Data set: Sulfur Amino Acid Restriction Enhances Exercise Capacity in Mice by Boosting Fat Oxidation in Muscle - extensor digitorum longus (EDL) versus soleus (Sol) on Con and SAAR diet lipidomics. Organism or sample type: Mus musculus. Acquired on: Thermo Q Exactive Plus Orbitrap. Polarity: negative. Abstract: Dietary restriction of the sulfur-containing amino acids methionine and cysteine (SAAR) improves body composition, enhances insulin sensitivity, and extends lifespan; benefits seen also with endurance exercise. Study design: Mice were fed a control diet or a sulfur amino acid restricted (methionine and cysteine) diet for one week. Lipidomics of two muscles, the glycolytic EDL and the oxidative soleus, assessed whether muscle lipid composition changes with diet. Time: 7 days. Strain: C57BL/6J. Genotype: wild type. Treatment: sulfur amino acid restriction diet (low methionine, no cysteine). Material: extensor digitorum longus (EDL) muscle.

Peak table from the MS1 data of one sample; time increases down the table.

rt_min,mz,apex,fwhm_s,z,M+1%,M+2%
14.91,353.200,1.4e5,18,-,-,-
14.91,805.728,1.3e5,44,-,-,-
14.91,485.232,1.2e5,8,-,-,-
14.91,949.766,1.1e5,15,-,-,-
14.91,665.966,1.1e5,26,-,-,-
14.93,789.804,5.9e5,4,-,-,-
14.93,699.601,5.7e5,14,-,-,-
14.93,555.536,4.8e5,14,-,-,-
14.93,327.233,3.9e5,15,-,-,-
14.93,449.254,3.3e5,14,1,17,-
14.93,968.419,2.9e5,10,1,56,51
14.93,700.356,2.6e5,11,-,-,-
14.93,531.442,2.1e5,8,-,-,-
14.93,597.474,1.7e5,11,-,-,-
14.93,493.463,1.6e5,12,-,-,-
14.93,965.422,1.5e5,8,-,-,-
14.93,930.537,1.4e5,17,-,-,-
14.93,677.610,1.4e5,6,-,-,-
14.93,744.287,1.1e5,14,-,-,-
14.93,631.470,1.1e5,8,-,-,-
14.93,807.705,1.1e5,17,-,-,-
14.96,674.513,4.9e5,12,1,41,-
14.96,775.616,4.7e5,21,1,60,-
14.96,619.603,3.3e5,15,1,50,-
14.96,767.224,2.3e5,11,-,-,-
14.96,684.600,1.9e5,18,-,-,-
14.98,741.616,9.0e5,46,-,-,-
14.98,561.453,7.2e5,10,-,-,-
14.98,463.452,3.3e5,11,-,-,-
14.98,598.543,2.8e5,15,1,48,-
14.98,765.874,2.1e5,11,-,-,-
14.98,760.306,1.6e5,15,1,66,-
14.98,721.645,1.5e5,44,-,-,-
14.98,789.574,1.5e5,8,-,-,-
14.98,737.668,1.4e5,12,-,-,-
14.98,667.598,1.2e5,22,-,-,-
15.00,716.605,1.0e6,15,-,-,-
15.00,787.658,5.1e5,22,-,-,-
15.00,757.611,3.7e5,22,-,-,-
15.00,728.356,3.6e5,11,1,59,-
15.00,582.549,2.9e5,8,-,-,-
15.00,732.333,2.3e5,8,-,-,-
15.00,758.968,2.3e5,14,1,43,-
15.00,515.390,2.2e5,19,1,45,-
15.00,556.540,1.8e5,17,-,-,-
15.00,829.536,1.7e5,12,1,71,-
15.00,773.671,1.7e5,47,-,-,-
15.00,651.629,1.5e5,7,-,-,-
15.00,473.400,1.5e5,7,-,-,-
15.00,301.217,1.4e5,39,-,-,-
15.00,761.937,1.0e5,15,-,-,-
15.00,742.993,1.0e5,11,-,-,-
15.03,645.541,7.0e5,10,1,42,-
15.03,618.524,4.4e5,10,1,34,56
15.03,603.573,4.1e5,8,1,47,-
15.03,736.530,3.9e5,10,-,-,-
15.03,824.541,3.5e5,11,1,47,-
15.03,686.271,2.2e5,10,-,-,-
15.03,713.291,2.2e5,11,-,-,-
15.03,834.613,2.1e5,10,-,-,-
15.03,888.514,1.5e5,17,-,-,-
15.03,495.442,1.5e5,35,-,-,-
15.03,279.163,1.3e5,18,-,-,-
15.03,541.520,1.3e5,28,-,-,-
15.03,712.530,1.3e5,19,-,-,-
15.03,455.247,1.3e5,6,-,-,-
15.03,640.554,1.1e5,7,-,-,-
15.03,663.968,1.0e5,14,-,-,-
15.03,245.103,1.0e5,8,-,-,-
15.03,503.390,9.9e4,14,-,-,-
15.05,830.635,1.0e6,10,1,47,17
15.05,848.542,7.4e5,14,1,49,-
15.05,695.505,5.9e5,11,1,63,-
15.05,806.591,4.9e5,8,1,47,40
15.05,649.515,3.2e5,8,-,-,-
15.05,770.616,2.9e5,11,1,48,-
15.05,751.578,2.6e5,36,-,-,-
15.05,866.567,2.5e5,10,1,62,-
15.05,848.498,2.3e5,11,1,44,-
15.05,697.588,1.9e5,8,-,-,-
15.05,777.696,1.5e5,29,-,-,-
15.05,803.615,1.5e5,24,-,-,-
15.07,571.497,1.1e6,13,1,37,32
15.07,703.661,6.7e5,14,1,50,-
15.07,671.490,5.3e5,10,1,47,-
15.07,535.523,3.9e5,10,1,31,21
15.07,581.527,3.5e5,10,-,-,-
15.07,730.539,2.5e5,11,1,43,-
15.07,831.557,1.7e5,38,-,-,-
15.07,954.544,1.5e5,8,-,-,-
15.07,786.543,1.5e5,13,-,-,-
15.07,721.504,1.3e5,8,-,-,-
15.09,586.497,8.1e5,10,1,44,36
15.09,550.521,5.0e5,10,1,37,-
15.09,835.299,3.3e5,13,1,35,-
15.09,902.610,2.5e5,10,-,-,-
15.09,818.307,2.1e5,15,-,-,-
15.09,952.627,1.9e5,10,1,62,-
15.09,898.558,1.7e5,8,-,-,-
15.09,710.504,1.5e5,8,-,-,-
15.09,753.578,1.2e5,14,-,-,-
15.09,271.119,1.1e5,17,-,-,-
15.12,874.556,1.1e6,13,1,44,11
15.12,876.612,1.1e6,11,1,62,-
15.12,795.562,5.5e5,11,1,38,-
15.12,808.279,4.2e5,14,1,32,41
15.12,875.516,1.2e5,21,-,-,-
15.14,762.545,1.0e6,8,1,49,12
15.14,782.532,7.0e5,11,-,-,-
15.14,858.625,6.7e5,13,1,49,18
15.14,623.490,4.8e5,17,1,32,-
15.14,631.605,2.1e5,17,1,45,-
15.16,843.659,8.9e5,15,1,55,15
15.16,882.623,4.8e5,10,1,59,27
15.16,493.266,4.5e5,11,1,32,-
15.16,563.771,3.1e5,11,1,48,-
15.16,645.346,2.5e5,8,1,47,-
15.16,976.625,2.5e5,11,1,49,-
15.16,852.612,2.0e5,11,-,-,-
15.16,828.614,1.7e5,11,-,-,-
15.16,840.577,1.5e5,21,-,-,-
15.16,649.650,1.3e5,10,-,-,-
15.16,609.345,1.2e5,6,-,-,-
15.19,626.338,8.1e5,8,1,42,17
15.19,878.627,5.8e5,13,1,55,-
15.19,493.250,4.2e5,10,1,44,-
15.19,832.608,3.2e5,11,-,-,-
15.19,904.583,2.1e5,8,1,49,-
15.19,677.334,1.5e5,8,-,-,-
15.19,617.457,1.4e5,10,-,-,-
15.19,223.134,9.8e4,19,-,-,-
15.21,920.638,5.8e5,11,1,63,-
15.21,849.597,5.8e5,8,1,53,-
15.21,819.653,3.1e5,28,1,42,-
15.21,700.623,2.7e5,8,-,-,-
15.21,772.585,2.6e5,10,-,-,-
15.21,780.514,2.2e5,8,1,68,-
15.21,696.613,2.2e5,8,-,-,-
15.21,669.597,1.6e5,8,-,-,-
15.21,659.551,1.2e5,24,-,-,-
15.21,467.410,1.1e5,22,-,-,-
15.23,808.547,6.8e5,15,1,45,-
15.23,683.196,5.6e5,11,1,39,74
15.23,509.458,2.8e5,32,1,35,-
15.23,850.558,2.5e5,8,1,44,-
15.23,627.132,2.5e5,10,1,43,63
15.23,291.160,1.6e5,11,-,-,-
15.23,854.627,1.5e5,21,-,-,-
15.23,677.610,1.1e5,11,-,-,-
15.26,842.571,3.4e5,10,-,-,-
15.26,605.588,2.6e5,17,1,40,-
15.26,951.678,2.1e5,8,1,57,-
15.26,753.563,1.9e5,10,-,-,-
15.26,863.687,1.3e5,6,-,-,-
15.26,247.170,1.2e5,8,-,-,-
15.26,609.547,1.1e5,15,-,-,-
15.26,789.536,1.0e5,15,-,-,-
15.28,840.622,6.9e5,31,-,-,-
15.28,814.641,4.7e5,10,1,58,-
15.28,886.558,4.5e5,13,1,60,-
15.28,677.646,2.6e5,11,1,55,-
15.28,761.702,2.2e5,36,-,-,-
15.28,449.361,1.8e5,8,-,-,-
15.28,551.338,1.1e5,11,-,-,-
15.28,996.790,1.0e5,10,-,-,-
15.28,813.708,9.8e4,14,-,-,-
15.30,765.611,6.4e5,42,1,27,-
15.30,729.616,3.6e5,46,1,58,-
15.30,220.147,2.9e5,15,-,-,-
15.30,790.632,2.8e5,17,1,47,-
15.30,790.595,2.6e5,7,-,-,-
15.30,725.641,2.0e5,11,-,-,-
15.30,758.616,1.9e5,13,-,-,-
15.30,673.505,1.9e5,28,-,-,-
15.30,639.533,1.5e5,7,-,-,-
15.30,758.945,1.3e5,10,-,-,-
15.30,615.558,1.2e5,19,-,-,-
15.30,787.621,1.2e5,15,-,-,-
15.30,717.677,1.2e5,15,-,-,-
15.30,474.286,1.1e5,24,-,-,-
15.30,267.233,1.1e5,22,-,-,-
15.30,476.338,1.0e5,17,-,-,-
15.33,780.555,9.8e5,13,1,54,16
15.33,745.610,7.9e5,13,-,-,-
15.33,437.436,7.0e5,49,1,32,-
15.33,837.541,6.2e5,13,1,53,-
15.33,756.556,5.1e5,10,1,43,-
15.33,636.558,4.7e5,14,1,38,-
15.33,733.708,3.6e5,10,1,58,-
15.33,774.853,3.0e5,10,-,-,-
15.33,605.458,2.4e5,17,1,52,-
15.33,815.561,2.3e5,39,-,-,-
15.33,997.764,2.1e5,37,-,-,-
15.33,507.478,2.0e5,28,-,-,-
15.33,914.542,1.8e5,10,-,-,-
15.33,857.593,1.8e5,29,-,-,-
15.33,723.544,1.7e5,18,-,-,-
15.33,955.843,1.5e5,11,1,84,-
15.33,983.878,1.3e5,11,1,93,-
15.33,761.927,1.1e5,17,-,-,-
15.33,796.704,9.9e4,7,-,-,-
15.35,649.505,1.1e6,15,1,44,11
15.35,831.660,7.1e5,13,1,54,18
15.35,775.232,5.4e5,11,-,-,-
15.35,889.702,3.2e5,13,1,66,-
15.35,760.294,1.7e5,15,-,-,-
15.35,995.787,1.7e5,14,-,-,-
15.35,763.274,1.3e5,15,-,-,-
15.35,876.565,1.2e5,8,-,-,-
15.35,874.473,1.1e5,6,-,-,-
15.35,664.310,1.1e5,6,-,-,-
15.35,279.163,1.1e5,14,-,-,-
15.35,734.569,1.1e5,17,-,-,-
15.35,747.686,9.8e4,17,-,-,-
15.35,241.108,9.8e4,32,-,-,-
15.37,861.592,7.9e5,32,-,-,-
15.37,749.559,7.7e5,32,-,-,-
15.37,634.542,5.1e5,8,1,45,-
15.37,832.503,3.4e5,15,1,65,-
15.37,977.730,2.7e5,17,1,60,-
15.37,882.668,2.4e5,13,1,81,-
15.37,791.713,2.1e5,14,-,-,-
15.37,393.374,2.1e5,10,-,-,-
15.37,581.435,2.0e5,7,-,-,-
15.37,608.453,1.9e5,8,-,-,-
15.37,580.396,1.4e5,39,-,-,-
15.37,629.457,1.2e5,7,-,-,-
15.37,257.240,9.8e4,31,-,-,-
15.40,679.637,7.8e5,10,1,53,20
15.40,771.521,5.8e5,10,1,74,-
15.40,841.626,2.5e5,32,-,-,-
15.40,553.406,1.3e5,7,-,-,-
15.40,780.597,1.2e5,22,-,-,-
15.40,885.643,1.0e5,10,-,-,-
15.42,832.548,5.9e5,11,1,57,-
15.42,647.635,3.7e5,8,1,61,-
15.42,938.551,2.5e5,15,1,61,-
15.42,731.694,1.6e5,29,-,-,-
15.42,629.573,1.3e5,13,-,-,-
15.42,830.571,1.3e5,7,-,-,-
15.42,880.642,1.2e5,24,-,-,-
15.44,677.435,6.2e5,8,1,42,-
15.44,857.677,5.8e5,29,-,-,-
15.44,848.593,1.2e5,10,-,-,-
15.44,467.410,1.0e5,10,-,-,-
15.47,826.557,4.8e5,11,1,45,-
15.47,763.717,2.9e5,17,1,51,-
15.47,688.554,2.1e5,14,1,60,-
15.47,692.478,1.5e5,7,-,-,-
15.47,647.575,1.5e5,10,-,-,-
15.49,704.552,9.9e5,19,1,46,-
15.49,714.545,9.4e5,11,1,44,15
15.49,653.527,8.0e5,15,1,55,53
15.49,920.638,7.3e5,10,1,52,-
15.49,654.569,7.3e5,10,1,38,-
15.49,876.713,6.0e5,17,1,69,-
15.49,650.554,5.5e5,11,1,46,36
15.49,706.561,5.2e5,11,1,42,-
15.49,986.770,4.9e5,14,1,69,33
15.49,686.572,4.5e5,14,1,52,-
15.49,668.548,4.1e5,10,1,44,29
15.49,625.039,3.8e5,10,-,-,-
15.49,628.042,3.6e5,13,-,-,-
15.49,682.564,3.2e5,10,1,44,-
15.49,640.552,2.9e5,8,1,53,-
15.49,627.033,2.9e5,14,-,-,-
15.49,858.722,2.8e5,8,1,53,-
15.49,609.559,2.5e5,10,-,-,-
15.49,696.487,2.4e5,11,-,-,-
15.49,600.993,2.1e5,11,-,-,-
15.49,643.498,1.9e5,8,-,-,-
15.49,592.531,1.8e5,19,-,-,-
15.49,668.583,1.7e5,12,-,-,-
15.49,710.595,1.6e5,8,-,-,-
15.49,954.643,1.6e5,14,-,-,-
15.49,649.556,1.5e5,8,-,-,-
15.49,563.423,1.4e5,6,-,-,-
15.49,658.518,1.3e5,8,-,-,-
15.49,676.986,1.0e5,36,-,-,-
15.51,529.426,1.0e6,8,1,33,-
15.51,848.809,1.0e6,11,1,62,25
15.51,599.490,6.2e5,11,-,-,-
15.51,890.729,5.3e5,17,1,62,23
15.51,830.693,3.9e5,18,1,57,-
15.51,904.744,3.8e5,17,1,63,-
15.51,862.697,3.3e5,14,1,68,-
15.51,722.526,2.9e5,11,-,-,-
15.51,804.615,2.8e5,18,1,65,-
15.51,747.518,2.6e5,21,-,-,-
15.51,696.579,2.3e5,10,-,-,-
15.51,846.794,1.9e5,8,-,-,-
15.51,682.606,1.8e5,25,-,-,-
15.51,733.498,1.4e5,7,-,-,-
15.51,692.601,1.4e5,10,-,-,-
15.51,590.534,1.1e5,7,-,-,-
15.53,932.318,6.6e5,11,1,32,-
15.53,308.296,1.8e5,8,-,-,-
15.53,732.695,1.0e5,11,-,-,-
15.56,876.575,3.5e5,12,1,59,-
15.56,946.917,2.5e5,12,1,61,-
15.56,922.652,2.3e5,17,-,-,-
15.56,940.565,2.3e5,11,1,61,-
15.56,799.568,1.5e5,7,-,-,-
15.58,517.406,6.8e5,11,1,44,-
15.58,627.304,5.1e5,7,1,51,-
15.58,567.281,3.6e5,7,-,-,-
15.58,806.628,2.6e5,8,1,75,-
15.58,878.716,1.2e5,11,-,-,-
15.60,839.559,1.9e5,12,-,-,-
15.60,836.517,1.6e5,6,-,-,-
15.60,827.725,1.4e5,7,-,-,-
15.63,866.673,6.8e5,13,1,51,-
15.63,860.640,5.9e5,13,-,-,-
15.63,748.387,5.1e5,17,1,42,-
15.63,652.529,2.2e5,12,-,-,-
15.65,842.631,1.0e6,7,1,48,-
15.65,404.105,4.7e5,11,-,-,-
15.65,309.102,4.4e5,19,-,-,-
15.65,491.484,3.1e5,11,-,-,-
15.65,663.630,3.0e5,12,-,-,-
15.65,841.628,2.8e5,236,-,-,-
15.65,481.427,2.7e5,12,-,-,-
15.65,869.646,2.4e5,8,-,-,-
15.65,816.574,2.3e5,43,-,-,-
15.65,898.653,2.3e5,13,-,-,-
15.65,852.574,2.0e5,7,-,-,-
15.65,979.701,2.0e5,8,-,-,-
15.65,866.589,2.0e5,44,-,-,-
15.65,671.586,1.8e5,17,-,-,-
15.65,796.705,1.1e5,13,-,-,-
15.67,377.086,1.1e6,10,-,-,-
15.67,691.557,1.1e6,14,1,41,31
15.67,718.614,8.1e5,18,-,-,-
15.67,753.565,7.6e5,10,-,-,-
15.67,864.577,7.3e5,28,-,-,-
15.67,309.175,6.8e5,8,-,-,-
15.67,651.477,6.5e5,8,1,54,-
15.67,675.561,6.2e5,10,1,51,35
15.67,834.527,5.7e5,17,1,55,-
15.67,245.103,4.8e5,14,-,-,-
15.67,353.201,4.6e5,10,-,-,-
15.67,571.499,4.1e5,15,1,53,40
15.67,900.573,4.0e5,8,1,68,-
15.67,273.135,3.7e5,14,-,-,-
15.67,997.764,3.2e5,15,1,64,-
15.67,379.083,3.1e5,11,-,-,-
15.67,749.704,3.1e5,10,1,55,-
15.67,231.088,3.1e5,14,-,-,-
15.67,397.227,2.9e5,10,-,-,-
15.67,691.662,2.9e5,10,-,-,-
15.67,279.164,2.8e5,11,-,-,-
15.67,832.645,2.8e5,11,-,-,-
15.67,995.788,2.7e5,13,1,77,-
15.67,678.497,2.5e5,7,-,-,-
15.67,789.735,2.4e5,11,-,-,-
15.67,698.606,2.4e5,22,-,-,-
15.67,337.206,2.2e5,6,-,-,-
15.67,200.950,2.1e5,8,-,-,-
15.67,981.770,2.0e5,13,-,-,-
15.67,671.491,2.0e5,10,-,-,-
15.67,259.155,2.0e5,15,-,-,-
15.67,835.300,1.9e5,11,-,-,-
15.67,417.213,1.9e5,10,-,-,-
15.67,543.441,1.8e5,15,-,-,-
15.67,231.124,1.8e5,11,-,-,-
15.67,803.751,1.8e5,26,-,-,-
15.67,828.654,1.6e5,7,-,-,-
15.67,301.166,1.6e5,11,-,-,-
15.67,949.765,1.6e5,18,-,-,-
15.67,357.192,1.5e5,19,-,-,-
15.67,299.114,1.4e5,10,-,-,-
15.67,644.473,1.3e5,6,-,-,-
15.67,495.442,1.3e5,35,-,-,-
15.67,223.134,1.2e5,28,-,-,-
15.67,211.134,1.2e5,32,-,-,-
15.70,806.572,1.0e6,8,1,46,-
15.70,341.109,8.7e5,10,-,-,-
15.70,615.443,8.3e5,8,1,45,-
15.70,411.158,7.8e5,8,1,33,32
15.70,242.177,7.7e5,10,-,-,-
15.70,645.469,6.2e5,8,1,44,31
15.70,337.237,6.0e5,8,-,-,-
15.70,745.609,5.8e5,10,-,-,-
15.70,365.268,5.5e5,10,-,-,-
15.70,499.309,5.5e5,8,-,-,-
15.70,669.515,5.0e5,8,-,-,-
15.70,215.093,5.0e5,14,-,-,-
15.70,672.488,4.9e5,10,1,39,-
15.70,249.150,4.7e5,10,-,-,-
15.70,285.207,4.3e5,10,-,-,-
15.70,236.106,4.3e5,18,-,-,-
15.70,201.113,4.2e5,11,-,-,-
15.70,831.664,4.2e5,6,-,-,-
15.70,717.573,3.9e5,13,-,-,-
15.70,243.160,3.9e5,11,-,-,-
15.70,204.904,3.8e5,10,-,-,-
15.70,626.530,3.7e5,7,-,-,-
15.70,790.632,3.6e5,18,1,56,-
15.70,229.145,3.6e5,11,-,-,-
15.70,229.108,3.6e5,11,-,-,-
